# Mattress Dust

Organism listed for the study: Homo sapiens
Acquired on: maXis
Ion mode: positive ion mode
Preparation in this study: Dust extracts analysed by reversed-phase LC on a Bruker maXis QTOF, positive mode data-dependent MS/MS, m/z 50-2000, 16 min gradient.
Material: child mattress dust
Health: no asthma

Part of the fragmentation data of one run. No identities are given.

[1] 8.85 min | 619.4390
619.4394 = 999

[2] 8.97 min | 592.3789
133.0844 = 51, 177.1108 = 47, 377.2168 = 59, 592.3780 = 999

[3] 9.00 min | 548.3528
133.0869 = 88, 144.0749 = 43, 177.1117 = 71, 333.1844 = 41, 377.2161 = 42
545.8328 = 47, 548.3536 = 999

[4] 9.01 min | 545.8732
133.0864 = 999, 177.1121 = 821, 333.1879 = 601, 377.2048 = 654

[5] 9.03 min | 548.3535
166.0927 = 56, 177.1120 = 52, 210.1098 = 57, 548.3527 = 999

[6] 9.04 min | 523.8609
133.0870 = 824, 144.0780 = 624, 166.0923 = 925, 177.1130 = 999, 221.1345 = 467
289.1596 = 467, 333.1883 = 942, 377.2125 = 820

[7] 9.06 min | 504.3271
133.0864 = 62, 166.0867 = 56, 334.1839 = 43, 377.2157 = 45, 501.3256 = 59
502.3118 = 30, 504.3246 = 999

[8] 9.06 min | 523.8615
144.0754 = 805, 177.1140 = 999, 377.2101 = 704

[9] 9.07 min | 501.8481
133.0837 = 549, 177.1105 = 937, 188.0998 = 483, 221.1389 = 973, 333.1850 = 999
375.2043 = 593, 377.2178 = 812

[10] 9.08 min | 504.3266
144.0761 = 53, 177.1098 = 45, 289.1656 = 29, 377.2181 = 30, 504.3249 = 999

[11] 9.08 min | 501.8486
133.0869 = 731, 177.1091 = 999, 309.2730 = 509

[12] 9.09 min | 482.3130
133.0868 = 57, 289.1602 = 45, 482.3129 = 999

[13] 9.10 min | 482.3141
133.0834 = 79, 144.0747 = 74, 166.0913 = 35, 479.3013 = 66, 479.8118 = 66
482.3119 = 999

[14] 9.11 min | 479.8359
144.0731 = 445, 166.0868 = 518, 177.1158 = 610, 290.1641 = 561, 333.1879 = 606
375.1924 = 514, 377.2145 = 999

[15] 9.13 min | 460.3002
133.0876 = 56, 144.0732 = 42, 166.0876 = 45, 177.1129 = 36, 377.2117 = 55
457.2802 = 61, 457.7921 = 47, 460.2980 = 999

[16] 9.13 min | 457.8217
133.0854 = 919, 166.0852 = 999, 437.2307 = 744

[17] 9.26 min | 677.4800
177.1095 = 38, 677.4802 = 999

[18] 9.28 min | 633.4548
633.4551 = 999

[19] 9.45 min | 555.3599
144.0758 = 60, 177.1131 = 79, 283.2629 = 70, 309.2788 = 83, 311.2918 = 60
555.3571 = 999

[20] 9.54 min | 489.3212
133.0850 = 70, 144.0783 = 45, 177.1093 = 67, 489.3197 = 999

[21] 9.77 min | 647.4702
647.4707 = 999

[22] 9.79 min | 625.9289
133.0837 = 967, 144.0773 = 775, 166.0913 = 389, 177.1099 = 375, 188.1031 = 393
221.1341 = 428, 377.2135 = 999

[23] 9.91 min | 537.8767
133.0843 = 556, 144.0757 = 999, 166.0882 = 719, 177.1107 = 886, 188.1039 = 556
265.1632 = 517, 333.1869 = 580

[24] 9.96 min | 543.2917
142.9389 = 56, 423.3483 = 102, 424.3409 = 42, 463.3383 = 60, 543.2912 = 999

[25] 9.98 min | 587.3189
142.9360 = 46, 467.3657 = 92, 587.3177 = 999

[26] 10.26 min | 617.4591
133.0852 = 51, 617.4575 = 999

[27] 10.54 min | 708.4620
133.0829 = 65, 144.0765 = 53, 188.1039 = 57, 377.2183 = 62, 708.4597 = 999

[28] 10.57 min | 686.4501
134.0852 = 41, 144.0756 = 59, 177.1120 = 64, 686.4494 = 999

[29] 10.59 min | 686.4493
133.0833 = 80, 144.0760 = 112, 166.0871 = 109, 686.4473 = 999

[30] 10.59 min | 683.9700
133.0856 = 999, 144.0765 = 726, 166.0872 = 506, 177.1092 = 515, 188.1049 = 484
221.1392 = 802
